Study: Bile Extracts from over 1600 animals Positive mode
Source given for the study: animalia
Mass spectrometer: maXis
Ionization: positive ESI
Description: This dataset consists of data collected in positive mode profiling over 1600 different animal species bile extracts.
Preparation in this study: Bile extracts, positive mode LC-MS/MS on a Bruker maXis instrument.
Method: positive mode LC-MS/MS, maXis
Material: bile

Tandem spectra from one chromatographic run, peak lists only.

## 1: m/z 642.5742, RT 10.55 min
[
134.9999:4
175.0434:4
216.9237:5
226.9500:7
242.0775:4
624.5726:6
642.5741:100
]

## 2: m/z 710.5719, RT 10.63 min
[
200.9577:2
321.1339:2
366.2310:2
641.5632:2
642.5817:100
643.5085:8
643.5850:43
644.4801:3
644.5626:10
645.6060:3
646.5734:3
]

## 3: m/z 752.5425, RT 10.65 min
[
159.1573:1
615.8934:1
616.4139:4
616.4532:7
616.5639:100
617.4052:3
617.5682:34
618.5758:9
619.5423:3
668.5694:3
668.5976:4
669.5939:3
686.6031:3
696.3607:1
709.2530:3
709.3843:32
710.3818:15
711.1999:1
711.3000:3
711.3842:20
712.2683:2
712.3848:9
713.2634:2
713.3882:1
713.4571:2
748.6091:2
750.3942:2
750.5773:2
]

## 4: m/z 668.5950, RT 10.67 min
[
668.3484:1
668.5955:100
]

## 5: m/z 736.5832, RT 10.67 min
[
668.5958:100
669.5988:48
670.6027:12
671.6178:1
]

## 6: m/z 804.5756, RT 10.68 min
[
668.3676:1
668.4193:2
668.5965:100
669.5979:42
670.4713:1
670.5964:12
671.6116:1
722.5612:2
]

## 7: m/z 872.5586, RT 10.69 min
[
158.0004:2
158.9648:100
159.9731:2
226.9519:95
227.9645:3
277.0930:2
616.5739:2
668.3797:2
668.4550:3
668.5979:37
669.4638:2
669.5235:4
669.5917:11
670.6031:6
868.6848:5
869.6744:6
870.6859:6
870.7650:2
]

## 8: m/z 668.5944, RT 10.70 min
[
668.3261:1
668.5948:100
]

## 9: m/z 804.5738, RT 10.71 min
[
668.3192:1
668.3956:2
668.5954:100
669.3971:1
669.4357:2
669.5983:50
670.4811:1
670.5933:10
671.6057:1
722.4832:1
722.5732:2
723.5389:1
]

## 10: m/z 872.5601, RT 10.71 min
[
158.0269:2
158.9384:11
158.9658:100
207.0546:2
226.8774:2
226.9513:93
227.9577:4
228.9476:3
264.1439:2
642.5923:2
668.4085:4
668.4714:3
668.5846:34
669.4675:3
669.6074:17
670.5905:5
868.5901:3
868.6792:3
869.5462:2
869.6465:4
869.7054:6
870.5790:2
870.6594:2
870.7181:4
]

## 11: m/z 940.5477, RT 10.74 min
[
158.9164:2
158.9652:42
162.0529:2
206.0619:2
226.9527:100
227.9543:4
293.1089:2
294.8935:3
294.9382:11
297.1672:2
321.0526:2
362.9242:2
616.5626:4
642.5872:4
668.5016:3
668.6013:19
669.5430:4
669.5895:7
669.6408:4
670.6086:2
868.7010:9
869.5905:2
869.6816:3
870.7097:2
871.6400:2
]

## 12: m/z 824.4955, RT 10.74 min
[
158.9237:5
158.9624:26
177.0147:6
184.0752:5
226.9505:21
281.1350:5
287.9286:5
362.9353:5
542.2399:6
617.5710:9
642.5636:9
668.5840:11
670.5997:5
686.5566:6
686.6273:6
687.5938:6
702.9862:5
704.5364:15
705.4823:6
705.5306:5
705.5721:7
757.6090:5
820.6204:12
821.6493:10
822.6289:9
822.6895:10
824.4979:100
]

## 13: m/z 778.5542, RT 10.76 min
[
233.0860:2
261.2094:2
283.2696:2
320.2283:2
331.2179:2
333.2106:2
348.2292:2
350.2108:3
483.3636:3
498.3722:2
642.3677:2
642.5778:100
643.4209:2
643.5806:41
644.5790:12
]

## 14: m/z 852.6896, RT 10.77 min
[
159.9671:5
206.0802:5
226.9600:10
227.9542:6
233.0717:5
292.2661:4
292.2885:4
421.1627:4
543.4828:5
666.4839:7
668.5517:4
668.5957:6
676.6612:5
784.5841:5
849.6796:5
850.4072:4
850.6816:10
852.6967:100
]

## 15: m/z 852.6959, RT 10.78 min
[
226.9551:5
231.1126:4
232.0523:4
260.1190:3
311.0117:3
311.9685:3
362.8823:3
371.0960:5
542.4903:7
543.4984:4
616.5460:7
617.5877:3
850.5372:7
850.6757:15
852.6965:100
]

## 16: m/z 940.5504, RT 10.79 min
[
148.9434:2
156.9845:3
158.9664:33
162.0587:2
183.0272:2
226.9514:100
294.9392:9
299.1115:2
430.9181:2
472.0837:2
668.5953:19
669.5054:2
669.5971:16
670.6081:2
671.6121:2
810.6569:2
853.7197:2
868.5511:2
868.6707:5
869.6746:7
870.6957:4
876.7076:2
]

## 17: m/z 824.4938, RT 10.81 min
[
135.0029:7
158.9684:6
170.9715:4
226.9489:11
286.9778:7
304.9810:5
543.3500:3
561.4925:4
616.5516:4
617.5667:6
640.5936:3
668.5682:5
668.6075:12
669.6146:6
686.5956:22
687.6246:8
688.6183:10
689.6333:4
704.5099:9
705.4691:5
705.5544:4
820.6457:4
820.6863:9
821.6497:3
822.6301:4
824.4943:100
]

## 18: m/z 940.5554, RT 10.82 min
[
158.9655:33
200.9543:3
226.8887:3
226.9521:100
227.9479:5
228.9507:2
294.9358:10
320.8710:2
559.4948:2
642.5769:2
668.5983:16
669.6061:9
868.6108:4
868.6821:7
869.6809:5
870.7040:3
876.6995:5
937.6868:2
]

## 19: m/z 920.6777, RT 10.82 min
[
158.9561:7
162.0313:5
200.9464:6
226.9468:14
228.9607:10
298.0781:5
334.9217:6
362.9241:8
522.3165:7
642.5820:8
667.4861:6
687.6012:5
779.5824:6
850.4437:6
850.5317:6
850.6803:23
851.6796:28
852.6207:24
852.6970:100
853.6273:17
853.6811:52
854.6887:24
]

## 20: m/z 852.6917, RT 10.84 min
[
158.9697:4
200.9574:3
226.9534:10
312.0287:4
373.0992:3
470.1874:3
542.4940:6
616.4187:4
616.5723:4
630.5963:3
666.4658:4
668.5928:3
725.5322:3
788.0784:3
850.5035:8
850.5823:8
850.6755:64
852.6844:100
]

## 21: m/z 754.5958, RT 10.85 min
[
226.9592:4
516.3806:4
616.5618:33
617.5703:15
618.5629:4
668.6005:5
670.6083:4
686.5033:16
686.5997:100
687.4915:4
687.6066:48
688.4819:6
688.6227:76
689.6223:16
690.4586:4
690.6366:6
706.4857:3
710.3651:8
710.3979:10
711.3806:15
712.3230:3
713.3961:5
713.5094:4
]

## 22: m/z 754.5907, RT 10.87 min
[
134.9957:3
226.9500:7
344.2556:3
385.1979:3
616.4784:3
616.5668:16
617.5292:5
618.5151:3
619.5131:4
620.5131:3
668.5782:6
669.5695:3
686.3213:3
686.3846:5
686.4871:10
686.5976:100
687.4890:4
687.6064:59
688.4290:4
688.4959:7
688.6193:74
689.4884:3
689.6220:21
690.6099:3
709.5828:3
710.4175:3
711.3779:8
712.3934:3
]

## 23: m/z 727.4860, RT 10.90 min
[
121.1071:3
146.9855:19
184.0706:3
226.9529:2
282.2866:2
502.5008:3
520.5015:2
542.4870:43
543.4085:2
543.4911:25
544.5043:5
660.4782:3
660.5869:25
661.5943:11
662.6071:14
663.6022:6
666.3541:3
666.4789:26
667.4016:2
667.4792:18
668.4535:2
668.5003:4
685.3368:2
685.4350:10
686.4374:4
725.4729:2
725.5615:11
727.4797:100
]

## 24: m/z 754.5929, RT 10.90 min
[
135.0020:3
146.9833:2
184.0692:2
344.2539:2
421.1506:2
616.4949:2
616.5644:10
617.5718:5
618.5939:2
619.4796:3
619.5287:5
620.5194:4
668.6048:2
669.5782:2
686.4356:2
686.6021:79
687.4339:2
687.5084:6
687.6065:40
688.4570:6
688.6192:100
689.4645:2
689.6229:26
690.5605:3
690.6227:4
706.5327:2
711.3896:3
712.3959:2
]

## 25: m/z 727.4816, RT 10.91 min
[
146.9831:24
184.0788:4
542.4904:54
543.4536:7
543.4960:15
544.4968:5
545.4765:3
656.5842:7
660.4166:4
660.4719:4
660.5886:50
661.6030:33
662.5964:35
663.5410:3
663.5811:5
663.6116:8
666.4857:34
667.4362:6
667.4824:15
668.4866:5
685.4425:16
686.3730:3
686.4246:7
687.4495:3
724.5656:3
725.4692:3
725.5611:13
727.4804:100
]

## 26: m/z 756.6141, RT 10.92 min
[
158.9662:2
226.9438:2
431.1483:2
467.3333:2
617.5587:2
618.5500:2
618.5844:7
619.5343:6
620.5187:4
620.5566:4
675.5942:2
686.4847:7
686.6063:58
687.6143:32
688.3907:3
688.4383:5
688.6199:100
689.4628:2
689.5042:3
689.6257:46
690.3082:2
690.6295:10
691.6035:2
691.6426:3
692.6020:3
708.5599:2
754.5834:3
754.6341:3
]

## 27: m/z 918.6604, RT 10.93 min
[
158.9532:11
158.9641:12
184.0740:3
189.0484:3
226.9515:12
294.9352:7
429.2793:3
666.4845:4
727.4694:3
843.6606:4
850.6714:100
851.4489:4
851.6760:41
852.5270:4
852.6957:28
853.6110:4
853.6969:10
854.7073:4
872.6413:6
]

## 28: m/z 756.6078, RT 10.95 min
[
158.9736:3
175.0390:2
177.0597:2
184.0723:3
226.9401:6
616.5599:4
618.5396:3
618.5894:4
619.4955:3
619.5315:5
686.4116:2
686.5033:4
686.6082:55
687.5122:3
687.6168:32
688.3555:3
688.6199:100
689.4355:3
689.4754:3
689.6232:43
690.5325:3
690.5806:5
690.6399:13
691.6352:3
712.3736:2
713.3231:2
740.6033:2
756.6010:3
]

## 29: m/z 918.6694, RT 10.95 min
[
158.9667:14
164.9202:5
225.0205:4
226.9520:29
308.8413:3
644.5761:3
662.5936:3
723.5143:3
850.3864:4
850.5046:4
850.6674:100
851.4673:7
851.5352:11
851.6790:53
852.5270:3
852.6843:35
853.6618:7
853.7061:6
854.7672:3
872.6253:6
873.6172:3
]

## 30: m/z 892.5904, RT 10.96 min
[
101.0662:4
158.9171:7
158.9654:90
164.9223:41
176.9809:4
226.8566:4
226.9543:100
227.9477:9
311.2706:4
618.5580:4
660.5831:6
686.5997:13
687.5656:6
687.6080:14
688.5432:6
688.6131:17
689.6398:6
691.5308:4
822.6455:5
824.3149:4
824.3872:5
824.4993:43
824.6138:4
825.4500:8
825.5002:9
826.5026:14
827.4785:4
889.5774:4
]

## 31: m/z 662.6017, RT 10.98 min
[
111.1148:3
163.1485:4
226.9499:8
264.1960:3
264.2677:17
265.2620:3
282.2778:8
300.2875:7
311.3033:3
318.2986:3
322.2729:5
325.2032:4
648.6429:5
659.5720:6
659.6898:4
660.4606:8
660.5878:100
662.6036:80
]

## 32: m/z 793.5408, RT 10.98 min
[
158.8146:6
503.4836:6
542.4890:53
543.4929:24
544.4802:6
656.4583:6
656.5945:95
657.6019:63
658.5295:6
658.6035:21
659.6008:7
660.5790:100
661.5197:11
661.5640:18
661.6010:26
662.5895:23
663.6232:6
666.4827:79
667.3525:7
667.4803:28
725.4467:6
725.5624:37
726.5306:16
727.4559:17
727.5486:6
728.4962:10
790.6711:9
791.7103:6
]

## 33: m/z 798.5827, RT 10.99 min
[
187.1112:4
226.9472:8
264.2605:4
543.4855:6
658.5997:5
659.5968:4
660.4226:5
660.5859:100
661.5020:7
661.5859:35
662.6052:95
663.5902:36
664.5460:5
664.6035:13
667.4099:4
667.4871:7
668.5068:6
722.5654:4
727.5231:4
727.5986:5
795.5461:4
]

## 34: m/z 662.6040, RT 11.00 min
[
188.0768:4
264.2674:21
265.2661:5
278.2839:5
282.2751:11
300.2859:4
318.3015:8
437.1896:5
527.3154:4
630.6150:7
642.6194:4
659.5856:8
660.4058:7
660.4485:6
660.5125:26
660.5855:100
662.6014:95
]

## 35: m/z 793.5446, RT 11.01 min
[
104.1122:4
146.9833:9
226.9518:3
234.0850:3
542.4842:21
543.4961:17
544.4921:5
644.5922:3
656.5079:15
656.5995:100
657.3378:4
657.3914:3
657.5970:57
658.6044:14
660.5162:7
660.5908:37
661.5900:12
662.5988:5
666.4907:23
667.4818:15
668.5070:3
725.4711:3
725.5512:20
726.5040:6
726.5559:8
727.4850:3
791.6173:4
793.5386:3
]

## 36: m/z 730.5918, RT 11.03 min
[
134.0141:4
161.1269:4
184.0785:10
226.9353:8
385.3440:4
543.4963:12
545.5029:5
658.6147:4
660.4637:13
660.5833:77
661.5871:34
662.4597:4
662.6036:94
663.5357:6
663.6082:38
664.6100:11
668.4895:10
670.6127:4
682.5742:5
685.4409:4
686.4300:8
687.4448:6
727.3672:11
727.4818:100
727.5674:7
727.6078:5
728.2637:5
728.4832:56
]

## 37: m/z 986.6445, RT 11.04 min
[
158.9624:9
216.9173:8
218.9303:5
226.9534:33
429.1635:4
430.9194:4
657.5791:6
666.4755:7
712.6085:5
726.5142:6
850.5101:6
850.6761:100
850.8164:5
851.5707:7
851.6667:55
852.6351:17
852.6841:24
872.6819:7
]

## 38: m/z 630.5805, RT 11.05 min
[
107.0939:1
226.9357:3
226.9549:3
238.2507:2
250.2530:17
252.2724:2
262.2462:2
264.2714:7
265.2603:1
268.2572:3
335.3395:1
355.0578:2
560.2282:2
627.5580:1
628.5538:1
630.5754:100
]

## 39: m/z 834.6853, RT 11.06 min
[
113.0928:5
158.9673:63
159.9644:8
198.1302:5
200.9440:5
226.9520:78
294.9385:6
323.1891:9
535.3083:6
630.5737:22
630.9332:5
631.5714:14
766.3499:6
834.6826:100
]

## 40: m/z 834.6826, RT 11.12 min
[
158.9669:43
176.0626:4
202.0318:3
218.9289:3
226.9496:63
362.9289:5
380.2073:4
417.0428:3
430.8937:5
630.5870:9
631.5936:6
645.4775:3
834.6813:100
]

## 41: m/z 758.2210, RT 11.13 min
[
149.0475:9
167.0556:53
168.0559:12
225.0412:33
239.0933:59
240.0974:12
281.0475:12
285.0086:8
299.0589:100
300.0629:18
301.0569:14
341.0134:8
344.9699:9
355.0723:26
357.0644:7
359.0284:53
359.9972:8
360.0310:23
361.0270:17
415.0412:32
416.0142:10
417.0352:10
429.0803:18
430.0904:7
503.1089:14
687.5777:8
688.6213:21
689.6221:15
]

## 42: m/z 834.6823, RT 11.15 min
[
158.9642:22
170.9621:3
200.2350:3
226.9481:35
251.1576:3
294.9360:3
340.1998:2
362.9294:7
407.1632:3
430.9100:6
454.1437:3
630.5572:4
764.1896:3
834.6768:100
]

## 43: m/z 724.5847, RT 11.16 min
[
146.9841:13
226.9544:3
262.2444:1
353.2209:1
355.1490:2
357.2112:1
502.4688:1
502.5037:2
542.3881:2
542.4906:36
543.4929:13
656.2911:1
656.4202:3
656.5945:100
657.6000:48
658.5975:13
659.5569:1
660.6163:5
661.5896:1
666.3255:1
666.4813:20
667.3147:1
667.4825:8
668.4686:2
685.4236:11
686.4354:4
722.4739:2
722.5538:4
]

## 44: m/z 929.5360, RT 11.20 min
[
135.1165:2
146.9832:2
158.9652:27
216.9064:2
226.9518:100
227.9470:6
228.9550:2
294.9435:9
295.9447:2
356.0642:2
542.4551:2
542.4955:3
656.3704:2
656.5910:10
657.5839:4
658.5606:2
658.6187:2
666.4860:8
667.5087:3
678.5738:2
725.5304:10
725.5553:10
726.5097:2
726.5653:5
727.5696:3
860.6728:3
864.6994:2
]

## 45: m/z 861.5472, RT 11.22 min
[
146.9806:5
158.9651:100
159.9798:7
198.1303:6
226.9113:12
226.9513:83
227.9545:12
442.3325:5
542.4909:26
543.4942:6
544.2214:5
656.4395:5
656.5942:32
657.5574:14
657.6031:16
666.3912:7
666.4708:29
667.4770:13
725.4418:9
725.5729:36
726.5818:8
727.5601:7
]

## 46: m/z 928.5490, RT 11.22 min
[
158.9190:2
158.9659:47
159.9493:3
162.0522:3
200.9583:2
226.9517:100
227.9618:3
278.9967:2
294.9394:18
301.0544:3
337.2195:4
483.1746:3
542.4794:6
543.4655:3
543.4943:3
656.4954:3
656.5962:13
657.6099:9
658.5916:3
666.4882:11
667.4749:4
668.2562:3
725.5559:23
726.4828:4
726.5372:12
860.6883:3
861.6740:3
]

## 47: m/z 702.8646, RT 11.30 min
[
98.9806:2
105.1145:1
125.0048:3
158.9675:13
183.9668:2
184.0113:1
184.0742:100
185.0773:11
186.0617:1
190.0376:1
226.9522:54
227.9626:1
281.9658:1
294.9183:2
294.9475:2
333.1737:1
362.9309:6
375.0702:1
562.2955:1
631.5715:1
631.6221:2
632.5901:1
699.6751:2
700.6003:1
]

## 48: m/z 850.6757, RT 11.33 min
[
158.9729:8
169.0797:5
226.9404:13
227.9535:5
271.9265:5
294.9163:5
494.1728:5
542.4777:5
717.6406:5
780.5192:5
850.6693:100
]

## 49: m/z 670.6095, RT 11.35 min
[
107.9683:2
158.9621:2
162.0671:2
200.9410:3
226.9290:2
311.2599:3
401.3159:2
415.3701:2
538.2727:2
632.6102:2
639.6492:2
640.6557:2
668.5969:6
668.6541:2
670.6065:100
]

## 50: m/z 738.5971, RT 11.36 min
[
120.9840:4
158.9682:5
193.0455:3
226.9498:12
243.9348:3
264.9824:3
270.9801:3
319.2430:4
360.3332:3
656.5881:6
670.4163:5
670.6129:100
671.4545:5
671.6151:64
672.5859:9
672.6235:10
673.6180:4
674.6105:8
735.5087:3
735.5739:5
]

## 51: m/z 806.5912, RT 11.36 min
[
158.9588:4
211.1646:4
216.9282:4
226.9512:19
294.9402:4
300.0988:4
421.2685:4
445.0137:4
669.6150:4
670.5104:10
670.6050:100
671.5576:21
671.6140:56
672.5930:12
672.6315:15
674.5894:7
725.5256:5
734.6696:4
751.5055:4
]
